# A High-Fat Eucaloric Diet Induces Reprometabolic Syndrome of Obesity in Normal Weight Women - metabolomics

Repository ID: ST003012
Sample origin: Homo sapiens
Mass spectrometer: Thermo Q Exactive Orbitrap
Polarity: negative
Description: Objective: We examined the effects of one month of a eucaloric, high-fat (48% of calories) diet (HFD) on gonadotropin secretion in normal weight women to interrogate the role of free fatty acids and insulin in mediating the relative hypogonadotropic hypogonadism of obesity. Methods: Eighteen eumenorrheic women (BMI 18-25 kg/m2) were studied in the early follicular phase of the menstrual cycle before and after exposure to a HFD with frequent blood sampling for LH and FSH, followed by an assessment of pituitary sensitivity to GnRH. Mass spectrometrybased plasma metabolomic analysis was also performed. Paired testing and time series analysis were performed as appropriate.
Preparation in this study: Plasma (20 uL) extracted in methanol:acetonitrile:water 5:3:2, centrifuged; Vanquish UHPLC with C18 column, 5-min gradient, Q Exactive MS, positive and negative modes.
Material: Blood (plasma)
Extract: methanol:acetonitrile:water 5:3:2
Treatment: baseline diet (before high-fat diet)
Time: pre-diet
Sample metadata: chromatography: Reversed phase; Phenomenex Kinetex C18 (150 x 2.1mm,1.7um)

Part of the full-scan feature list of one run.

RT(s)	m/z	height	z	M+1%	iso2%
9	172.957	2.0e6	-	-	-
10	94.979	3.1e6	-	-	-
12	140.985	9.7e5	-	-	-
20	94.979	3.7e6	-	-	-
29	348.001	4.9e7	-	-	-
29	696.013	2.2e6	-	-	-
29	697.010	2.0e6	1	53	26
29	380.999	4.6e5	-	-	-
29	347.003	5.6e7	-	-	-
29	348.998	2.0e7	1	12	14
29	344.006	7.1e6	1	3	-
29	171.498	5.7e6	2	11	-
29	258.016	1.9e6	1	8	39
29	302.006	1.6e6	-	-	-
29	695.014	1.3e6	-	-	-
29	342.998	1.2e6	-	-	-
29	352.997	1.1e6	-	-	-
29	640.094	5.7e5	-	-	-
29	304.001	5.3e5	-	-	-
29	303.003	5.2e5	-	-	-
29	172.997	5.3e7	2	34	-
29	173.995	2.1e7	1	2	4
29	174.994	2.9e6	2	14	-
29	174.497	2.1e6	2	19	-
29	164.002	1.1e6	-	-	-
29	513.021	7.2e5	2	48	-
29	512.022	5.4e5	2	96	-
29	173.499	4.0e6	-	-	-
29	677.041	1.6e6	1	61	44
29	503.036	1.6e6	2	47	-
29	338.017	1.0e6	2	21	-
29	339.014	5.0e5	-	-	-
29	678.540	4.4e5	-	-	-
30	166.007	6.9e6	2	11	-
30	123.042	5.0e6	-	-	-
30	329.532	1.9e6	-	-	-
30	494.050	1.5e6	2	38	-
30	168.005	7.8e5	-	-	-
30	331.027	7.0e5	-	-	-
30	659.069	2.2e6	1	25	14
30	164.509	1.9e6	1	12	42
30	143.081	1.6e6	1	9	-
30	333.023	1.3e6	1	15	-
30	183.516	5.0e5	-	-	-
31	164.010	3.1e8	2	11	-
31	329.031	6.5e7	1	11	1
31	389.051	6.0e6	1	10	5
31	621.121	2.7e6	1	23	-
31	165.009	2.4e6	2	17	-
31	289.068	2.3e6	1	10	59
31	319.008	1.9e6	1	10	41
31	284.033	1.8e6	1	8	-
31	353.011	1.7e6	1	20	-
31	114.055	1.6e6	-	-	-
31	351.998	9.7e5	-	-	-
31	639.094	8.8e5	-	-	-
31	583.175	7.1e5	-	-	-
31	202.095	6.9e5	-	-	-
31	158.045	5.1e5	-	-	-
31	273.073	4.7e5	-	-	-
31	291.084	2.0e8	1	11	2
31	145.037	3.6e7	1	1	-
31	96.959	1.5e7	-	-	-
31	123.042	1.0e7	-	-	-
31	261.073	5.3e6	1	12	-
31	145.539	4.0e6	-	-	-
31	201.087	1.8e6	1	8	-
31	112.936	1.7e6	-	-	-
31	174.040	1.6e6	1	7	-
31	158.105	1.5e6	-	-	-
31	187.072	1.3e6	-	-	-
31	636.086	1.2e6	1	25	-
31	123.543	1.2e6	-	-	-
31	272.065	9.0e5	-	-	-
31	426.997	8.1e5	-	-	-
31	98.954	6.5e5	-	-	-
31	116.034	6.5e5	-	-	-
31	72.771	5.0e5	-	-	-
31	101.047	4.9e5	-	-	-
31	245.078	4.7e5	-	-	-
31	156.022	2.4e7	2	14	-
31	191.019	1.6e7	1	6	2
31	313.053	1.5e7	1	18	12
31	157.021	3.6e6	2	10	-
31	233.078	2.5e6	1	9	-
31	176.001	9.2e5	-	-	-
31	157.097	7.5e5	-	-	-
31	111.007	6.4e5	-	-	-
31	105.018	5.7e5	-	-	-
31	160.024	5.3e5	-	-	-
32	132.029	5.1e6	-	-	-
32	247.093	7.5e5	1	11	-
32	117.018	4.8e5	-	-	-
32	215.067	8.7e6	1	10	-
32	672.063	8.2e5	1	21	35
32	643.091	7.4e5	1	36	-
32	674.033	6.1e5	1	27	-
33	146.866	1.7e6	-	-	-
33	144.869	1.6e6	-	-	-
33	427.009	1.3e6	1	10	-
33	87.007	1.0e6	-	-	-
33	185.056	6.7e5	-	-	-
33	133.013	6.4e5	-	-	-
33	365.004	6.2e5	1	15	19
33	351.012	5.4e5	-	-	-
33	377.956	4.9e5	-	-	-
33	148.863	4.3e5	-	-	-
33	343.995	1.5e8	1	12	2
33	96.968	1.2e7	-	-	-
33	379.972	1.0e7	1	11	32
33	342.000	9.4e6	1	9	-
33	132.029	7.3e6	1	5	-
33	359.990	1.4e6	1	11	-
33	130.956	1.0e6	-	-	-
33	78.958	8.5e5	-	-	-
33	82.970	5.9e5	-	-	-
33	132.945	2.9e6	-	-	-
33	203.067	1.9e6	1	8	-
33	80.973	1.3e6	-	-	-
33	134.942	9.8e5	-	-	-
33	377.976	6.7e5	1	12	-
33	78.917	4.3e5	-	-	-
34	72.942	9.8e5	-	-	-
34	89.968	7.4e5	-	-	-
34	301.983	5.4e5	-	-	-
34	195.976	1.9e6	-	-	-
34	142.972	1.7e6	-	-	-
34	140.975	1.7e6	-	-	-
34	146.045	1.5e6	1	6	-
34	193.978	1.4e6	-	-	-
34	70.945	1.4e6	-	-	-
34	87.971	1.1e6	-	-	-
34	197.973	9.6e5	-	-	-
34	195.810	8.5e5	-	-	-
34	248.979	5.9e5	-	-	-
34	199.969	5.2e5	-	-	-
34	144.969	5.1e5	-	-	-
34	128.034	2.5e6	1	6	-
34	197.807	1.2e6	-	-	-
34	160.841	9.0e5	-	-	-
34	162.838	8.7e5	-	-	-
34	199.804	5.5e5	-	-	-
35	92.927	1.2e6	-	-	-
35	288.998	6.9e5	-	-	-
35	128.891	5.1e5	1	14	106
35	162.842	4.9e5	-	-	-
35	164.839	4.4e5	-	-	-
35	87.007	3.6e6	1	4	-
35	183.015	3.1e6	1	5	-
35	153.868	2.8e6	-	-	-
35	155.865	1.8e6	-	-	-
35	94.924	7.7e5	-	-	-
35	172.842	5.9e5	-	-	-
35	174.839	5.8e5	-	-	-
35	167.020	6.1e7	1	5	1
35	335.050	2.8e6	-	-	-
35	168.018	9.9e5	-	-	-
35	202.997	8.5e5	-	-	-
35	437.931	6.4e5	-	-	-
35	166.012	5.7e5	-	-	-
35	289.995	5.6e5	-	-	-
35	548.000	5.5e5	-	-	-
36	89.023	5.5e7	1	3	1
36	243.968	1.8e6	-	-	-
36	171.946	1.3e6	-	-	-
36	98.023	9.9e5	-	-	-
36	75.007	8.5e5	-	-	-
36	72.992	7.5e5	-	-	-
36	224.979	7.2e5	-	-	-
36	113.034	6.9e5	-	-	-
36	109.039	6.3e5	-	-	-
36	157.061	5.8e5	-	-	-
36	115.050	5.4e5	-	-	-
36	401.954	5.4e5	-	-	-
36	106.040	4.9e5	-	-	-
36	85.003	4.5e5	-	-	-
36	296.038	4.3e5	-	-	-
36	91.002	4.3e5	-	-	-
36	141.016	4.3e5	-	-	-
36	134.893	9.3e6	-	-	-
36	197.031	6.6e6	1	7	-
36	103.039	5.5e6	1	3	-
36	83.024	3.2e6	-	-	-
36	136.890	2.9e6	-	-	-
36	175.072	1.4e6	1	6	-
36	171.077	1.1e6	-	-	-
36	135.894	9.9e5	-	-	-
36	68.013	7.6e5	-	-	-
36	132.899	4.9e5	-	-	-
36	135.970	4.7e5	-	-	-
36	117.054	4.3e6	1	5	-
36	115.039	4.2e6	-	-	-
37	239.016	9.2e5	1	6	8
37	94.979	2.7e6	-	-	-
37	134.893	2.7e6	-	-	-
37	150.022	4.3e5	-	-	-
38	131.045	2.2e6	1	5	-
38	71.012	9.3e5	-	-	-
38	121.028	4.9e5	-	-	-
38	203.020	4.4e5	-	-	-
38	124.006	6.0e6	1	2	5
38	104.034	2.0e6	1	3	17
39	179.055	4.7e7	1	7	1
39	145.061	3.9e7	1	0	1
39	129.054	2.1e7	1	7	1
39	215.032	1.8e7	1	7	33
39	325.125	1.3e7	1	12	2
39	225.061	1.1e7	1	9	4
39	119.034	7.3e6	1	4	-
39	161.045	6.3e6	1	7	1
39	113.023	6.2e6	1	6	-
39	359.120	5.6e6	1	15	3
39	101.023	4.9e6	1	4	-
39	239.077	4.5e6	1	9	2
39	71.012	4.4e6	1	3	1
39	118.050	4.1e6	1	4	-
39	143.034	4.0e6	1	6	1
39	285.990	3.1e6	-	-	-
39	83.024	2.4e6	-	-	-
39	174.088	2.3e6	1	5	-
39	146.064	2.2e6	1	2	-
39	286.998	2.0e6	1	9	-
39	298.114	1.9e6	1	11	-
39	268.104	1.9e6	1	11	-
39	74.023	1.8e6	1	2	-
39	87.007	1.7e6	1	4	-
39	127.050	1.6e6	1	6	9
39	131.034	1.6e6	1	6	-
39	149.044	1.3e6	1	6	-
39	177.040	1.3e6	1	6	21
39	284.099	1.3e6	1	8	-
39	309.119	1.1e6	-	-	-
39	277.033	1.1e6	1	6	-
39	131.081	1.0e6	-	-	-
39	466.053	7.5e5	1	19	-
39	254.088	7.3e5	-	-	-
39	432.059	6.9e5	1	14	-
39	354.152	6.7e5	1	20	-
39	85.028	6.7e5	-	-	-
39	278.981	6.2e5	1	12	-
39	311.110	5.8e5	-	-	-
39	304.071	5.1e5	1	10	-
39	269.088	5.0e5	-	-	-
39	313.113	5.0e5	1	7	-
39	223.046	4.7e5	1	9	22
39	159.029	4.5e5	-	-	-
39	88.039	4.1e6	1	3	-
39	178.050	1.3e6	-	-	-
39	181.070	5.5e5	-	-	-
39	117.018	4.3e5	-	-	-
40	188.986	1.8e6	1	5	4
40	294.120	5.9e5	-	-	-
40	310.126	5.1e5	-	-	-
40	367.105	4.8e5	1	11	-
40	114.055	5.0e6	1	5	-
40	163.060	1.6e6	1	6	4
40	223.082	1.3e6	1	7	-
40	209.066	1.0e6	-	-	-
40	151.039	5.1e5	-	-	-
40	206.103	4.3e5	1	10	-
41	116.070	1.6e7	1	5	-
41	180.066	4.9e6	-	-	-
41	112.050	3.7e6	1	5	-
41	172.991	1.8e6	1	10	-
41	263.104	1.6e6	-	-	-
41	187.006	1.4e6	-	-	-
41	148.043	1.0e6	-	-	-
41	128.070	9.4e5	-	-	-
41	296.135	8.3e5	-	-	-
41	135.030	5.5e5	-	-	-
41	130.086	5.1e6	1	7	-
42	154.061	1.6e6	1	7	-
46	94.979	3.6e6	-	-	-
46	194.905	1.4e6	-	-	-
49	172.957	1.4e6	-	-	-
53	94.979	3.1e6	-	-	-
53	83.024	1.7e6	-	-	-
55	172.957	1.5e6	-	-	-
61	94.979	3.6e6	-	-	-
62	116.927	5.8e6	1	0	3
62	172.957	2.1e6	-	-	-
66	94.979	4.3e6	-	-	-
66	83.024	2.7e6	-	-	-
66	140.985	9.7e5	-	-	-
66	113.034	5.2e5	-	-	-
68	164.071	1.7e6	-	-	-
71	83.024	2.2e6	-	-	-
75	187.006	1.7e6	1	7	4
75	117.927	6.7e5	-	-	-
75	94.979	3.5e6	-	-	-
84	83.024	2.2e6	-	-	-
84	84.989	5.9e5	-	-	-
84	134.972	5.8e5	-	-	-
84	112.984	4.2e6	-	-	-
84	162.967	1.2e6	1	1	4
86	218.950	6.6e5	1	4	2
86	112.984	4.2e6	-	-	-
87	288.953	6.6e5	1	5	5
87	84.989	6.5e5	-	-	-
87	152.977	5.3e5	1	2	-
87	286.938	5.2e5	-	-	-
87	354.925	5.1e5	1	9	-
87	220.965	4.7e5	1	3	-
87	302.969	4.4e5	-	-	-
88	112.984	1.1e7	-	-	-
88	180.972	1.2e6	-	-	-
88	248.960	1.5e6	-	-	-
88	316.948	7.2e5	1	6	3
90	112.984	1.2e7	-	-	-
91	262.976	1.9e6	-	-	-
91	330.964	9.9e5	1	7	-
91	412.967	6.0e5	-	-	-
91	426.982	1.1e6	1	11	-
91	494.970	5.1e5	1	11	-
92	99.005	6.9e5	-	-	-
93	276.992	3.2e6	-	-	-
93	358.995	2.4e6	1	9	2
93	344.979	1.6e6	1	9	2
93	440.998	1.3e6	1	12	-
93	508.985	6.9e5	1	13	-
93	537.017	6.0e5	1	15	-
93	590.989	4.5e5	1	14	-
93	181.009	4.3e5	-	-	-
93	373.011	2.5e6	1	10	-
93	387.027	1.4e6	-	-	-
93	455.014	1.1e6	1	13	4
93	523.001	7.6e5	1	14	4
93	469.029	5.5e5	1	15	-
95	141.016	3.5e7	1	4	1
95	127.000	2.5e7	1	3	-
95	291.008	3.9e6	1	8	2
95	223.020	3.2e6	1	7	1
95	305.023	2.9e6	-	-	-
95	209.004	2.8e6	1	6	-
95	442.957	5.3e5	1	10	-
96	388.985	9.9e5	1	11	6
96	374.969	9.6e5	-	-	-
96	320.997	7.2e5	1	9	-
96	456.972	6.3e5	1	12	8
96	470.988	6.2e5	1	11	-
96	403.000	5.9e5	1	11	8
96	538.975	5.5e5	1	12	9
96	552.991	4.8e5	1	13	6
96	524.960	4.6e5	1	13	-
97	127.000	2.5e7	-	-	-
97	194.988	1.7e6	-	-	-
97	306.982	1.2e6	1	7	9
97	292.966	9.2e5	-	-	-
97	360.954	7.4e5	1	7	-
98	278.950	6.3e5	1	5	7
99	112.984	1.1e7	1	2	1
99	156.990	2.4e6	1	4	7
100	142.974	2.6e6	1	3	7
100	83.024	2.1e6	-	-	-
100	264.935	5.3e5	1	6	13
100	196.946	4.4e5	-	-	-
100	128.958	3.7e6	1	2	7
102	178.941	4.6e5	-	-	-
102	239.092	7.3e5	1	14	-
103	103.014	9.4e5	1	2	-
103	188.071	8.0e5	-	-	-
103	68.013	7.5e5	-	-	-
103	113.034	5.1e5	1	5	-
103	115.050	5.0e5	-	-	-
104	94.979	2.6e6	-	-	-
104	224.062	2.4e6	2	21	-
104	238.077	8.3e5	-	-	-
104	221.082	6.1e5	-	-	-
104	157.086	5.1e5	-	-	-
104	239.085	4.8e5	-	-	-
104	199.007	4.7e5	-	-	-
105	203.082	6.2e6	1	12	-
105	271.070	4.9e5	1	14	-
105	173.118	4.6e5	-	-	-
105	193.099	5.6e5	-	-	-
105	122.035	4.7e5	1	5	-
105	136.050	4.6e5	-	-	-
105	213.022	5.6e5	-	-	-
105	179.057	5.1e5	-	-	-
105	254.623	4.5e5	2	37	-
106	280.622	6.2e5	2	29	-
107	83.024	3.9e6	-	-	-
107	94.979	3.8e6	-	-	-
107	172.957	1.5e6	-	-	-
107	162.967	1.4e6	-	-	-
107	109.039	1.2e6	-	-	-
107	140.985	1.2e6	-	-	-
107	155.001	1.1e6	-	-	-
107	255.631	1.1e6	2	29	-
107	187.133	9.2e5	1	9	-
107	84.989	7.0e5	-	-	-
107	173.104	6.6e5	-	-	-
107	86.023	6.4e5	-	-	-
107	134.972	5.6e5	-	-	-
107	129.091	5.4e5	1	8	-
107	185.118	5.1e5	1	10	-
107	242.176	1.5e6	1	16	-
107	186.055	5.0e5	-	-	-
107	367.159	7.0e6	1	21	4
107	165.091	6.5e5	1	11	-
